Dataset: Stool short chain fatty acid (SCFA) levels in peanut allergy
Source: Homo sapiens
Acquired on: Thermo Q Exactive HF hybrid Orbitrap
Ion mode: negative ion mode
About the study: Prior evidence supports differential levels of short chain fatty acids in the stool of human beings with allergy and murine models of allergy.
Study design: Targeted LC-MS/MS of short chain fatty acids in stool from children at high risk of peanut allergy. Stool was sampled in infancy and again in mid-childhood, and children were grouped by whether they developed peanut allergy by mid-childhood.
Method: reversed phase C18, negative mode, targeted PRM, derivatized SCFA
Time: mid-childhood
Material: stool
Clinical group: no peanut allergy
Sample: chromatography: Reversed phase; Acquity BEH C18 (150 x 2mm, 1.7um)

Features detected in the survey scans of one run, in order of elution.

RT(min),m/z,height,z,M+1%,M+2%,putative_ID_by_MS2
4.17,209.9267,3.7e4,-,-,-,
4.17,239.9032,1.0e5,-,-,-,
4.18,252.9038,4.6e4,-,-,-,
4.18,329.8391,4.2e4,-,-,-,
4.19,241.8922,6.8e4,-,-,-,
4.19,265.8904,3.2e4,-,-,-,
4.19,171.8313,7.4e4,-,-,-,
4.20,241.8827,1.1e5,-,-,-,
4.21,324.8593,3.1e4,-,-,-,
4.22,227.8945,1.3e5,-,-,-,
4.24,273.9189,5.0e4,-,-,-,
4.25,271.9217,1.2e5,-,-,-,
4.26,225.8974,4.1e5,1,3,2,
4.26,275.9190,1.4e5,-,-,-,
4.26,275.8801,9.4e4,-,-,-,
4.26,189.9208,6.7e4,1,14,-,
4.26,335.8917,4.4e4,-,-,-,
4.27,170.9437,5.7e4,-,-,-,
4.29,257.9140,8.1e4,-,-,-,
4.31,233.9469,3.8e4,-,-,-,
4.32,281.9505,4.0e5,-,-,-,
4.33,285.9090,3.7e5,-,-,-,
4.33,349.9381,4.8e4,-,-,-,
4.33,235.9443,7.0e4,-,-,-,
4.33,170.9437,4.9e4,-,-,-,
4.34,352.8543,1.6e5,-,-,-,
4.35,253.9554,6.6e4,-,-,-,
4.35,353.8966,7.6e4,-,-,-,
4.36,327.9745,3.7e4,-,-,-,
4.38,180.9231,5.3e4,-,-,-,
4.39,303.9141,2.9e5,-,-,-,
4.39,331.9331,6.8e4,-,-,-,
4.40,371.9016,8.6e4,-,-,-,
4.40,170.9437,5.3e4,-,-,-,
4.41,420.8421,3.6e4,-,-,-,
4.42,180.9231,5.3e4,-,-,-,
4.42,170.9437,4.5e4,-,-,-,
4.43,365.8843,3.6e4,-,-,-,
4.48,252.9166,5.3e4,-,-,-,
4.50,170.9437,4.8e4,-,-,-,
4.50,180.9231,5.7e4,-,-,-,
4.53,180.9231,5.3e4,-,-,-,
4.56,180.9231,5.6e4,-,-,-,
4.58,170.9437,5.0e4,-,-,-,
4.59,160.9349,4.4e4,-,-,-,
4.62,180.9230,5.5e4,-,-,-,
4.62,170.9437,5.4e4,-,-,-,
4.63,180.9231,5.7e4,-,-,-,
4.67,170.9437,5.0e4,-,-,-,
4.72,170.9437,4.8e4,-,-,-,
4.73,167.8361,2.8e5,-,-,-,
4.74,210.0518,9.0e4,1,11,-,
4.77,180.9231,6.5e4,-,-,-,
4.77,229.9879,5.1e4,-,-,-,
4.79,170.9437,5.1e4,-,-,-,
4.82,268.0580,6.9e4,1,12,-,
4.84,170.9437,4.8e4,-,-,-,
4.88,180.9231,6.2e4,-,-,-,
4.89,170.9437,5.3e4,-,-,-,
4.93,171.8312,1.1e5,-,-,-,
4.97,180.9231,5.9e4,-,-,-,
4.98,170.9437,4.9e4,-,-,-,
5.02,170.9437,4.9e4,-,-,-,
5.04,360.1057,2.6e5,1,16,2,
5.04,350.0768,3.7e4,1,18,40,
5.04,206.0570,3.6e4,-,-,-,
5.08,427.1478,5.0e4,1,24,-,
5.09,170.9437,4.8e4,-,-,-,
5.11,170.9437,4.5e4,-,-,-,
5.15,180.9231,7.3e4,-,-,-,
5.17,321.0377,3.8e4,-,-,-,
5.17,263.0790,4.9e6,1,12,1,
5.17,331.0667,2.4e5,1,14,-,
5.17,381.0152,7.3e4,1,12,-,
5.17,264.0765,7.0e4,-,-,-,
5.17,361.0468,4.0e4,1,16,-,
5.17,399.0542,3.5e4,-,-,-,
5.18,299.0558,1.7e5,1,14,37,
5.18,326.0749,1.1e5,-,-,-,
5.18,408.0019,8.1e4,1,11,-,
5.18,180.9231,7.9e4,-,-,-,
5.18,359.9700,4.9e4,-,-,-,
5.18,230.7665,3.8e4,-,-,-,
5.19,170.9437,5.1e4,-,-,-,
5.19,232.7642,4.2e4,-,-,-,
5.21,197.8077,8.5e4,-,-,-,
5.23,170.9437,4.9e4,-,-,-,
5.26,198.9361,6.2e4,-,-,-,
5.27,169.8334,3.2e5,-,-,-,
5.27,360.1057,7.9e4,1,14,-,
5.28,173.8287,4.0e4,-,-,-,
5.31,170.9437,5.0e4,-,-,-,
5.31,420.2739,5.1e4,1,26,-,
5.36,268.1136,7.4e4,1,12,-,
5.37,265.0948,3.2e4,-,-,-,
5.38,170.9437,4.5e4,-,-,-,
5.39,290.0537,9.9e4,1,14,-,
5.42,170.9437,4.7e4,-,-,-,
5.45,170.9437,5.2e4,-,-,-,
5.47,260.0448,7.1e4,1,9,34,
5.47,180.9231,6.9e4,-,-,-,
5.47,224.0677,1.5e6,1,10,1,
5.47,287.0639,5.8e4,1,11,-,
5.48,292.0557,4.1e4,-,-,-,
5.48,170.9437,5.2e4,-,-,-,
5.50,360.1057,3.5e4,-,-,-,
5.51,173.0814,3.7e4,-,-,-,
5.52,170.9437,4.3e4,-,-,-,
5.52,180.9231,7.5e4,-,-,-,
5.52,276.9325,4.4e4,-,-,-,
5.53,216.0181,8.7e4,1,9,32,
5.54,170.9437,5.1e4,-,-,-,
5.54,180.0410,1.5e6,1,8,1,C7H6N3O3-
5.55,243.0373,7.1e4,-,-,-,
5.57,238.0834,3.5e4,-,-,-,
5.58,252.0630,2.0e5,1,12,-,
5.58,314.1001,4.1e4,1,16,-,
5.60,170.9437,4.3e4,-,-,-,
5.64,180.9231,7.2e4,-,-,-,
5.65,170.9437,5.3e4,-,-,-,
5.68,180.9231,1.1e5,-,-,-,
5.68,170.9437,5.0e4,-,-,-,
5.68,232.7641,4.0e4,-,-,-,
5.68,270.1261,3.4e4,-,-,-,
5.69,232.9150,3.7e4,-,-,-,
5.70,197.0250,1.9e5,1,10,-,
5.72,321.9413,7.2e4,-,-,-,
5.72,194.0105,6.3e4,-,-,-,
5.72,433.1338,4.4e4,-,-,-,
5.72,260.0720,1.0e6,-,-,-,
5.72,243.0816,7.4e5,-,-,-,
5.72,153.0521,8.1e4,-,-,-,
5.72,170.9437,6.1e4,-,-,-,
5.72,323.9383,4.8e4,-,-,-,
5.72,152.0458,4.8e4,-,-,-,
5.72,230.7664,3.2e4,-,-,-,
5.73,235.0498,1.5e6,1,10,1,
5.73,293.9672,2.7e5,-,-,-,
5.73,295.9648,1.9e5,-,-,-,
5.73,395.1598,1.2e5,1,22,-,
5.73,265.0639,1.2e5,-,-,-,
5.73,450.0721,5.6e4,-,-,-,
5.73,429.1212,3.7e4,-,-,-,
5.73,432.1401,3.2e4,-,-,-,
5.73,198.0728,5.1e5,1,9,-,
5.73,295.0438,8.2e4,-,-,-,
5.73,295.0532,7.8e4,-,-,-,
5.73,299.0016,6.6e4,-,-,-,
5.73,154.0694,5.8e4,-,-,-,
5.73,197.0755,4.8e7,1,9,-,
5.73,311.0695,3.1e5,-,-,-,
5.73,409.9867,1.1e5,1,17,-,
5.73,244.0849,9.6e4,1,16,-,
5.73,234.0499,5.7e4,-,-,-,
5.73,406.9678,5.1e4,-,-,-,
5.73,241.0662,3.1e4,-,-,-,
5.74,233.0528,4.6e6,1,9,-,
5.74,431.1366,1.4e5,-,-,-,
5.74,315.0124,7.1e4,1,18,-,
5.74,287.1082,5.9e4,-,-,-,
5.74,294.9749,5.5e4,-,-,-,
5.74,196.0695,4.5e5,-,-,-,
5.74,341.9989,1.4e5,-,-,-,
5.74,261.0753,9.5e4,1,26,-,
5.74,262.0450,5.3e4,-,-,-,
5.74,331.9702,3.9e4,-,-,-,
5.74,258.0566,3.7e4,-,-,-,
5.75,194.0570,1.9e7,1,9,1,
5.75,199.0797,3.5e5,1,12,-,
5.75,195.0541,1.9e5,1,9,-,
5.75,190.9283,1.5e5,-,-,-,
5.75,151.0506,4.7e4,-,-,-,
5.75,297.9624,4.3e4,-,-,-,
5.75,303.9959,3.8e4,-,-,-,
5.75,230.0339,1.6e6,1,10,33,
5.75,152.0458,6.1e4,-,-,-,
5.75,178.0252,5.3e4,-,-,-,
5.75,187.0067,3.5e4,-,-,-,
5.75,312.0729,3.4e4,-,-,-,
5.75,430.1149,3.1e4,-,-,-,
5.76,428.1178,9.3e4,-,-,-,
5.76,392.1413,7.7e4,-,-,-,
5.76,226.9113,6.0e4,-,-,-,
5.76,338.9800,5.8e4,-,-,-,
5.76,232.0465,4.8e4,-,-,-,
5.76,281.1089,3.6e4,-,-,-,
5.76,257.0531,3.6e5,-,-,-,
5.76,240.0628,2.4e5,-,-,-,
5.76,180.9231,1.2e5,-,-,-,
5.76,308.0506,1.2e5,-,-,-,
5.76,292.9462,5.9e4,-,-,-,
5.77,330.0950,1.4e6,1,14,2,
5.77,284.0893,5.1e5,1,17,-,
5.77,206.0569,4.1e5,1,11,-,
5.77,320.0660,3.2e5,1,13,33,
5.77,197.1240,2.6e5,-,-,-,
5.77,398.0825,1.1e5,1,16,-,
5.77,290.9484,1.1e5,-,-,-,
5.77,226.9949,8.3e4,-,-,-,
5.77,347.0851,7.7e4,-,-,-,
5.77,402.0255,3.3e4,-,-,-,
5.77,194.1057,1.3e5,-,-,-,
5.77,164.0459,5.5e4,-,-,-,
5.77,429.0121,3.1e4,-,-,-,
5.79,454.2583,4.7e4,-,-,-,
5.81,197.1256,7.5e4,-,-,-,
5.82,401.1715,7.6e4,1,30,-,
5.82,170.9436,4.7e4,-,-,-,
5.82,447.1772,4.0e4,-,-,-,
5.83,305.0646,4.2e4,-,-,-,
5.84,282.0736,3.6e4,-,-,-,
5.84,170.9437,5.1e4,-,-,-,
5.86,250.0473,5.1e4,1,13,-,
5.88,257.8195,8.4e4,-,-,-,
5.88,170.9437,4.7e4,-,-,-,
5.89,261.8928,8.8e4,-,-,-,
5.89,263.8898,6.1e4,-,-,-,
5.90,169.8335,3.2e5,-,-,-,
5.90,190.9281,1.5e5,1,3,-,
5.90,255.8224,8.4e4,-,-,-,
5.91,171.8311,1.1e5,1,5,-,
5.93,259.8166,3.2e4,-,-,-,
5.93,167.8361,2.7e5,-,-,-,
5.93,265.8513,6.2e4,-,-,-,
5.96,387.0954,7.1e4,1,21,-,
5.96,180.9231,6.7e4,-,-,-,
5.96,267.8484,4.3e4,-,-,-,
5.96,341.0896,1.6e5,1,18,-,
5.97,250.0472,5.0e4,1,12,-,
5.97,173.8286,3.5e4,-,-,-,
5.98,170.9437,4.6e4,-,-,-,
6.01,180.9231,6.8e4,-,-,-,
6.02,164.9469,1.2e5,-,-,-,
6.02,165.8938,3.6e4,-,-,-,
6.02,330.0949,3.0e4,1,18,-,
6.03,320.0660,5.1e4,-,-,-,
6.04,284.0893,1.3e5,1,12,-,
6.04,170.9437,4.8e4,-,-,-,
6.09,233.9538,2.6e5,1,6,8,
6.10,266.0787,1.2e5,1,13,-,
6.12,170.9437,4.7e4,-,-,-,
6.13,353.1473,5.0e4,1,18,-,
6.13,160.9348,3.4e4,-,-,-,
6.15,154.0138,6.8e4,1,6,-,
6.19,170.9436,5.0e4,-,-,-,
6.19,321.1144,3.5e4,-,-,-,
6.27,257.0684,2.3e5,1,14,-,
6.27,180.9231,7.4e4,-,-,-,
6.30,284.1417,8.6e4,1,13,-,
6.31,344.1105,5.3e4,1,17,-,
6.32,180.9231,7.3e4,-,-,-,
6.34,282.0736,1.7e5,1,12,-,
6.34,170.9437,4.6e4,-,-,-,
6.36,166.0139,3.4e4,-,-,-,
6.38,266.0787,6.9e4,1,11,-,
6.40,170.9436,4.8e4,-,-,-,
6.44,292.0580,9.1e4,1,12,-,
6.47,325.1159,4.7e4,1,16,-,
6.47,361.0928,4.3e4,1,16,30,
6.47,371.1214,3.7e4,-,-,-,
6.48,264.0630,7.2e4,1,14,-,
6.48,180.9231,6.5e4,-,-,-,
6.54,266.0787,4.9e4,1,12,-,
6.54,298.1049,4.7e4,1,16,-,
6.61,180.9231,6.9e4,-,-,-,
6.67,386.2319,3.1e4,1,25,-,
6.68,432.2372,5.4e4,1,21,-,
6.68,170.9437,4.9e4,-,-,-,
6.71,268.0944,2.4e5,1,12,-,
6.71,382.0876,3.2e4,1,12,-,
6.72,314.1000,3.7e5,1,13,-,
6.72,304.0711,1.6e5,1,11,28,
6.72,331.0902,6.4e4,1,15,-,
6.72,178.0617,4.9e4,-,-,-,
6.73,170.9437,4.6e4,-,-,-,
6.75,187.0972,1.2e5,-,-,-,
6.77,282.1292,6.4e4,-,-,-,
6.77,319.1053,4.9e4,1,16,-,
6.79,194.0568,4.3e4,-,-,-,
6.80,170.9437,4.4e4,-,-,-,
6.84,206.0571,9.0e4,1,10,-,
6.84,325.1180,4.6e4,-,-,-,
6.85,180.9231,9.2e4,-,-,-,
6.85,194.9241,8.2e4,-,-,-,
6.85,182.9212,4.1e4,-,-,-,
6.87,232.7641,3.2e4,-,-,-,
6.88,281.0920,1.5e5,-,-,-,
6.88,426.0150,1.3e5,-,-,-,
6.88,182.9212,4.8e4,-,-,-,
6.88,297.1369,4.7e4,-,-,-,
6.88,170.0978,4.4e4,-,-,-,
6.88,214.1012,7.9e5,1,9,-,
6.88,482.1285,7.7e4,-,-,-,
6.88,315.0300,7.5e4,-,-,-,
6.88,313.9907,6.5e4,-,-,-,
6.88,311.0033,6.0e4,-,-,-,
6.88,320.0241,4.9e4,-,-,-,
6.88,313.0011,3.8e4,-,-,-,
6.88,317.0253,3.6e4,-,-,-,
6.88,301.1207,3.5e4,-,-,-,
6.89,213.1039,6.9e7,1,10,1,
6.89,249.0811,6.8e6,1,10,33,
6.89,309.9953,3.7e5,1,10,72,
6.89,327.0976,3.6e5,1,10,-,
6.89,331.0406,9.6e4,-,-,-,
6.89,311.0722,9.1e4,-,-,-,
6.89,311.0816,6.3e4,-,-,-,
6.89,324.0843,3.9e4,-,-,-,
6.90,276.1002,1.4e6,1,9,2,
6.90,259.1100,1.1e6,1,11,-,
6.90,463.1933,2.9e5,1,21,29,
6.90,427.2163,2.4e5,1,23,-,
6.90,248.0749,2.0e5,-,-,-,
6.90,358.0273,1.6e5,1,11,-,
6.90,356.0743,9.1e4,-,-,-,
6.90,347.9984,3.8e4,-,-,-,
6.90,212.0980,2.0e6,-,-,-,
6.90,259.0015,1.4e5,-,-,-,
6.90,250.0784,7.9e4,-,-,-,
6.90,250.0719,6.7e4,-,-,-,
6.90,303.1364,5.8e4,-,-,-,
6.90,339.9664,4.0e4,-,-,-,
6.90,180.9889,3.7e4,-,-,-,
6.91,244.9856,1.1e5,-,-,-,
6.91,180.9231,1.0e5,-,-,-,
6.91,275.0941,4.5e4,-,-,-,
6.92,337.9697,5.5e4,-,-,-,
6.92,458.1619,4.0e4,-,-,-,
6.92,258.1037,3.1e4,-,-,-,
6.93,190.9281,1.3e5,-,-,-,
6.93,322.0662,3.6e4,-,-,-,
6.93,211.0918,3.4e4,-,-,-,
6.94,244.0496,6.9e5,1,10,32,
6.94,208.0727,8.2e6,1,10,1,
6.94,209.0700,9.4e4,1,11,-,
6.94,254.0785,8.9e4,1,13,-,
6.95,271.0689,2.0e5,1,14,-,
6.95,182.9212,4.6e4,-,-,-,
6.96,304.9639,8.8e4,-,-,-,
6.96,306.9617,5.7e4,-,-,-,
6.97,180.9231,8.3e4,-,-,-,
6.99,316.0943,4.6e4,1,14,-,
7.00,205.8396,2.1e5,-,-,-,
7.00,257.8196,6.4e4,-,-,-,
7.01,207.8367,2.1e5,-,-,-,
7.02,215.8684,1.4e5,-,-,-,
7.02,217.8655,9.1e4,-,-,-,
7.02,209.8337,7.3e4,-,-,-,
7.02,255.8225,6.3e4,-,-,-,
7.02,265.8514,4.9e4,-,-,-,
7.03,263.8899,4.5e4,-,-,-,
7.05,294.0738,3.2e4,-,-,-,
7.07,319.0802,4.4e4,1,12,-,
7.09,194.9240,9.3e4,-,-,-,
7.09,169.8335,2.6e5,-,-,-,
7.09,287.0450,4.0e4,-,-,-,
7.12,267.8485,3.3e4,-,-,-,
7.13,173.8287,3.2e4,-,-,-,
7.13,167.8361,2.3e5,-,-,-,
7.13,160.9349,3.4e4,-,-,-,
7.15,171.8312,8.6e4,-,-,-,
7.19,341.0897,1.9e5,1,18,-,
7.20,261.8928,6.1e4,-,-,-,
7.25,310.0687,4.0e4,1,13,-,
7.30,234.0523,4.6e4,-,-,-,
7.31,266.0788,1.6e5,1,13,-,
7.31,294.1102,3.2e4,-,-,-,
7.33,260.0446,1.2e6,1,9,1,
7.33,306.0502,9.5e5,1,10,1,
7.33,296.0213,1.4e5,1,8,31,
7.33,323.0405,4.8e4,-,-,-,
7.38,296.1448,2.2e5,1,15,-,
7.38,332.1217,3.7e4,1,15,28,
7.40,272.0353,3.6e5,1,10,4,
7.47,294.1102,3.4e4,-,-,-,
7.53,286.0839,7.3e4,1,15,-,
7.65,228.9942,8.5e4,-,-,-,
7.72,287.0450,3.6e4,-,-,-,
7.73,220.0728,1.0e5,1,13,-,
7.76,182.9882,8.1e4,-,-,-,
7.76,265.9263,2.3e5,1,7,13,
7.80,284.0716,3.5e4,-,-,-,
7.81,302.1826,6.2e4,1,14,-,
7.82,252.0993,9.8e4,1,12,-,
7.86,201.1131,4.4e4,-,-,-,
7.86,308.1450,4.5e4,1,19,-,
7.87,280.0944,5.5e4,1,14,-,
7.87,296.1084,4.5e4,1,12,-,
7.87,250.1028,4.4e4,1,12,-,
7.87,273.0636,6.7e4,1,16,-,
7.93,277.0471,8.0e4,1,13,-,
7.93,184.0247,4.1e4,1,15,-,
7.93,173.9959,7.6e4,-,-,-,
7.98,171.8312,6.1e4,-,-,-,
8.00,225.0483,9.9e4,-,-,-,
8.02,229.1323,3.5e4,-,-,-,
8.03,228.1257,6.2e4,-,-,-,
8.03,321.9984,4.1e5,-,-,-,
8.03,180.9231,9.2e4,-,-,-,
8.03,323.0847,8.3e4,-,-,-,
